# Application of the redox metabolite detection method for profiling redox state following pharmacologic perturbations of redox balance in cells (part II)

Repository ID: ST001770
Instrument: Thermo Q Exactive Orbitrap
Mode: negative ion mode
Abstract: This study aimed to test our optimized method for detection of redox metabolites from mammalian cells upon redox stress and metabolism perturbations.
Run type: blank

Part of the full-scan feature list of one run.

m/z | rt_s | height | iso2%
136.962 | 964 | 2.2e4 | -
168.013 | 964 | 2.0e4 | -
416.842 | 964 | 1.9e4 | -
288.895 | 964 | 1.9e4 | -
286.889 | 964 | 1.9e4 | -
142.051 | 964 | 1.8e4 | -
240.144 | 964 | 1.5e4 | -
255.919 | 964 | 1.3e4 | -
74.025 | 964 | 1.3e4 | -
152.984 | 966 | 2.6e4 | -
198.990 | 966 | 2.3e4 | -
280.207 | 966 | 2.1e4 | -
227.072 | 966 | 2.1e4 | -
258.948 | 966 | 2.0e4 | -
308.058 | 966 | 1.6e4 | -
103.999 | 966 | 1.6e4 | -
225.150 | 966 | 1.5e4 | -
223.077 | 966 | 1.5e4 | -
93.018 | 966 | 1.3e4 | -
234.933 | 968 | 2.5e4 | -
201.113 | 968 | 1.8e4 | -
235.905 | 968 | 1.7e4 | -
133.066 | 968 | 1.6e4 | -
173.046 | 968 | 1.4e4 | -
134.973 | 970 | 2.4e4 | -
260.892 | 970 | 1.7e4 | -
297.885 | 970 | 1.5e4 | -
272.917 | 970 | 1.5e4 | -
123.009 | 970 | 1.3e4 | -
290.017 | 970 | 1.3e4 | -
356.867 | 970 | 1.3e4 | -
112.040 | 972 | 1.8e4 | -
164.940 | 972 | 1.6e4 | -
386.870 | 972 | 1.4e4 | -
199.983 | 972 | 1.3e4 | -
256.910 | 975 | 2.1e4 | -
272.019 | 975 | 2.1e4 | -
382.866 | 975 | 1.5e4 | -
268.925 | 975 | 1.5e4 | -
328.169 | 975 | 1.4e4 | -
414.846 | 975 | 1.3e4 | -
116.072 | 977 | 2.4e4 | -
166.041 | 979 | 2.1e4 | -
199.134 | 979 | 2.0e4 | -
290.030 | 979 | 1.9e4 | -
211.134 | 979 | 1.9e4 | -
207.103 | 979 | 1.7e4 | -
280.898 | 979 | 1.7e4 | -
173.978 | 979 | 1.7e4 | -
240.946 | 979 | 1.5e4 | -
93.019 | 979 | 1.5e4 | -
121.066 | 979 | 1.3e4 | -
213.143 | 981 | 1.5e4 | -
133.985 | 981 | 1.3e4 | -
151.077 | 981 | 1.3e4 | -
153.031 | 981 | 1.3e4 | -
159.103 | 983 | 1.8e4 | -
174.966 | 983 | 1.6e4 | -
210.918 | 983 | 1.6e4 | -
131.072 | 983 | 1.5e4 | -
119.035 | 983 | 1.4e4 | -
252.944 | 986 | 2.4e4 | -
274.925 | 986 | 2.0e4 | -
140.035 | 986 | 2.0e4 | -
114.952 | 986 | 1.9e4 | -
83.014 | 986 | 1.8e4 | -
142.051 | 986 | 1.7e4 | -
312.910 | 986 | 1.7e4 | -
133.014 | 986 | 1.7e4 | -
356.867 | 986 | 1.5e4 | -
135.945 | 988 | 1.7e4 | -
370.862 | 988 | 1.7e4 | -
377.984 | 988 | 1.5e4 | -
298.872 | 988 | 1.4e4 | -
163.077 | 990 | 1.6e4 | -
174.041 | 990 | 1.6e4 | -
247.170 | 990 | 1.6e4 | -
126.020 | 990 | 1.6e4 | -
168.030 | 990 | 1.5e4 | -
160.062 | 990 | 1.3e4 | -
295.138 | 990 | 1.3e4 | -
111.045 | 992 | 2.6e4 | -
132.868 | 992 | 2.4e4 | -
145.014 | 992 | 2.2e4 | -
225.150 | 992 | 1.4e4 | -
410.837 | 992 | 1.4e4 | -
86.025 | 994 | 2.0e4 | -
272.924 | 994 | 1.8e4 | -
174.975 | 994 | 1.7e4 | -
164.940 | 994 | 1.6e4 | -
242.914 | 994 | 1.5e4 | -
163.113 | 994 | 1.5e4 | -
156.940 | 994 | 1.4e4 | -
256.910 | 996 | 2.5e4 | -
224.948 | 996 | 2.1e4 | -
112.040 | 996 | 1.6e4 | -
275.013 | 996 | 1.6e4 | -
364.844 | 996 | 1.5e4 | -
277.145 | 999 | 1.9e4 | -
170.082 | 999 | 1.8e4 | -
284.268 | 999 | 1.7e4 | -
159.030 | 999 | 1.7e4 | -
330.010 | 999 | 1.7e4 | -
260.129 | 999 | 1.5e4 | -
225.150 | 1001 | 1.5e4 | -
170.102 | 1003 | 1.8e4 | -
118.942 | 1003 | 1.8e4 | -
314.899 | 1003 | 1.3e4 | -
232.937 | 1003 | 1.3e4 | -
290.029 | 1004 | 1.8e4 | -
155.072 | 1005 | 2.5e4 | -
127.004 | 1005 | 2.2e4 | -
214.000 | 1005 | 1.8e4 | -
123.009 | 1005 | 1.8e4 | -
312.910 | 1005 | 1.8e4 | -
112.040 | 1005 | 1.5e4 | -
272.917 | 1005 | 1.4e4 | -
196.936 | 1005 | 1.3e4 | -
376.861 | 1007 | 2.8e4 | -
127.040 | 1007 | 1.9e4 | -
322.899 | 1007 | 1.8e4 | -
107.934 | 1007 | 1.7e4 | -
164.036 | 1007 | 1.6e4 | -
313.903 | 1007 | 1.4e4 | -
177.129 | 1007 | 1.3e4 | -
119.035 | 1007 | 1.3e4 | -
134.982 | 1007 | 1.3e4 | -
156.949 | 1010 | 2.2e4 | -
168.013 | 1010 | 2.0e4 | -
190.919 | 1010 | 1.9e4 | -
227.072 | 1010 | 1.9e4 | -
289.897 | 1010 | 1.6e4 | -
242.914 | 1010 | 1.6e4 | -
173.978 | 1010 | 1.6e4 | -
368.869 | 1010 | 1.6e4 | -
221.082 | 1010 | 1.4e4 | -
130.096 | 1010 | 1.3e4 | -
150.960 | 1010 | 1.3e4 | -
126.031 | 1012 | 2.6e4 | -
201.077 | 1012 | 1.8e4 | -
164.940 | 1012 | 1.8e4 | -
340.897 | 1012 | 1.6e4 | -
201.113 | 1012 | 1.5e4 | -
149.010 | 1012 | 1.5e4 | -
225.150 | 1012 | 1.3e4 | -
134.961 | 1014 | 2.4e4 | -
238.889 | 1014 | 1.8e4 | -
314.899 | 1014 | 1.7e4 | -
82.030 | 1014 | 1.7e4 | -
105.056 | 1014 | 1.6e4 | -
236.174 | 1014 | 1.5e4 | -
114.952 | 1016 | 2.1e4 | -
394.966 | 1016 | 2.0e4 | -
166.051 | 1016 | 1.9e4 | -
297.244 | 1016 | 1.9e4 | -
255.919 | 1016 | 1.7e4 | -
322.863 | 1016 | 1.6e4 | -
332.897 | 1016 | 1.6e4 | -
123.056 | 1016 | 1.6e4 | -
280.898 | 1018 | 2.0e4 | -
133.014 | 1018 | 2.0e4 | -
315.885 | 1018 | 1.8e4 | -
262.145 | 1018 | 1.5e4 | -
232.925 | 1018 | 1.5e4 | -
74.033 | 1018 | 1.5e4 | -
232.900 | 1018 | 1.4e4 | -
247.170 | 1018 | 1.4e4 | -
174.947 | 1018 | 1.3e4 | -
238.109 | 1021 | 2.3e4 | -
198.005 | 1021 | 2.3e4 | -
135.945 | 1021 | 1.7e4 | -
221.182 | 1021 | 1.6e4 | -
255.901 | 1021 | 1.5e4 | -
272.917 | 1021 | 1.4e4 | -
134.973 | 1023 | 2.3e4 | -
173.118 | 1023 | 1.7e4 | -
338.989 | 1023 | 1.7e4 | -
333.880 | 1023 | 1.6e4 | -
227.129 | 1023 | 1.5e4 | -
305.995 | 1023 | 1.4e4 | -
330.010 | 1023 | 1.3e4 | -
126.020 | 1023 | 1.3e4 | -
262.153 | 1023 | 1.3e4 | -
88.040 | 1025 | 1.8e4 | -
154.972 | 1025 | 1.6e4 | -
196.929 | 1025 | 1.5e4 | -
336.881 | 1025 | 1.5e4 | -
133.985 | 1025 | 1.3e4 | -
298.872 | 1025 | 1.3e4 | -
192.976 | 1027 | 3.0e4 | -
227.916 | 1027 | 2.4e4 | -
268.071 | 1027 | 2.2e4 | -
153.092 | 1027 | 1.9e4 | -
410.836 | 1027 | 1.9e4 | -
368.871 | 1027 | 1.6e4 | -
275.013 | 1027 | 1.5e4 | -
431.030 | 1027 | 1.5e4 | -
240.144 | 1027 | 1.4e4 | -
338.896 | 1027 | 1.4e4 | -
212.951 | 1029 | 2.3e4 | -
